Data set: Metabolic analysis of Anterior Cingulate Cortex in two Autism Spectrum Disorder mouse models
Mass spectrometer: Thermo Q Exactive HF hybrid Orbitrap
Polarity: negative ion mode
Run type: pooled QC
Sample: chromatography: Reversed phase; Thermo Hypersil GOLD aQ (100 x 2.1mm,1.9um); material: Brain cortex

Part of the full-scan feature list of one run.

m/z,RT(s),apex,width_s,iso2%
323.189,970,1.8e5,59,-
989.540,970,1.8e5,46,-
392.235,970,1.4e5,45,-
619.445,970,1.2e5,47,-
688.376,970,1.1e5,28,-
838.643,970,1.1e5,23,-
487.169,971,5.0e5,81,17
862.436,971,4.8e5,6,-
911.616,971,2.8e5,34,42
596.528,971,2.6e5,7,-
796.548,971,2.4e5,16,-
916.594,971,2.4e5,17,-
811.537,971,2.0e5,28,-
901.599,971,1.5e5,18,-
709.019,971,1.4e5,30,-
1112.495,971,1.2e5,43,-
1297.773,971,1.2e5,31,-
190.628,971,1.1e5,5,-
771.481,971,1.1e5,21,-
852.597,972,4.3e5,23,-
700.422,972,2.9e5,47,-
167.019,972,2.1e5,96,-
911.562,972,2.0e5,34,-
536.506,972,2.0e5,8,-
201.958,972,1.3e5,58,-
773.619,972,1.3e5,29,-
257.177,972,1.1e5,61,-
108.997,973,5.2e5,94,-
621.443,973,1.9e5,49,-
824.664,974,2.5e5,11,-
697.422,974,2.3e5,33,-
884.681,974,1.2e5,11,-
215.005,974,1.2e5,51,-
312.292,974,1.4e6,7,-
862.620,974,6.1e5,22,15
881.522,974,2.4e5,13,-
832.610,974,1.8e5,16,-
747.497,974,1.8e5,17,-
260.000,974,1.7e5,77,-
635.458,974,1.3e5,45,-
183.030,974,1.2e5,67,-
819.031,974,1.2e5,7,-
701.512,975,2.5e5,16,-
874.473,976,2.6e5,8,-
773.537,976,1.5e5,23,-
750.547,977,1.2e6,8,-
838.540,977,4.9e5,6,-
983.549,977,1.6e5,46,-
778.579,978,7.5e5,13,15
854.596,978,2.5e5,14,-
771.351,978,1.2e5,44,-
867.525,978,1.1e5,14,-
884.604,979,6.0e5,13,19
822.575,979,1.1e5,28,-
814.563,980,1.6e5,14,-
786.532,981,8.4e5,23,-
931.495,981,2.2e5,33,-
807.504,981,1.2e5,15,-
313.079,982,2.0e5,23,-
746.514,982,1.6e5,7,-
694.474,983,6.1e5,8,14
598.499,983,4.9e5,7,34
588.518,983,3.9e5,7,16
608.527,983,3.0e5,8,-
625.518,983,2.4e5,6,-
662.449,983,1.4e5,9,-
193.016,983,1.1e5,75,-
602.534,984,1.2e5,6,-
663.451,984,1.1e5,7,-
363.327,985,2.6e5,9,-
806.501,985,2.2e5,15,-
761.584,987,5.1e5,9,-
465.305,987,2.6e5,11,-
325.312,987,2.6e5,10,-
742.586,987,2.4e5,7,-
802.608,987,1.1e5,5,-
649.554,988,3.1e5,8,-
826.680,988,2.8e5,13,-
181.035,988,2.5e5,92,-
585.331,989,1.2e5,6,-
764.548,990,9.4e5,8,-
728.562,990,7.6e5,11,12
232.005,990,1.8e5,58,-
886.701,990,1.3e5,11,-
751.459,990,1.3e5,7,-
836.545,991,5.6e5,11,21
860.605,991,5.5e5,13,-
850.563,991,5.4e5,9,-
882.529,991,3.6e5,32,-
840.534,991,2.4e5,10,43
978.572,991,1.7e5,9,-
936.509,991,1.5e5,10,-
216.145,991,1.4e5,8,-
791.539,991,1.3e5,12,-
689.478,991,1.2e5,14,-
946.581,991,1.1e5,10,-
780.544,991,1.1e5,8,-
714.510,992,2.5e5,12,-
830.595,992,1.7e5,13,-
919.488,993,2.8e5,26,-
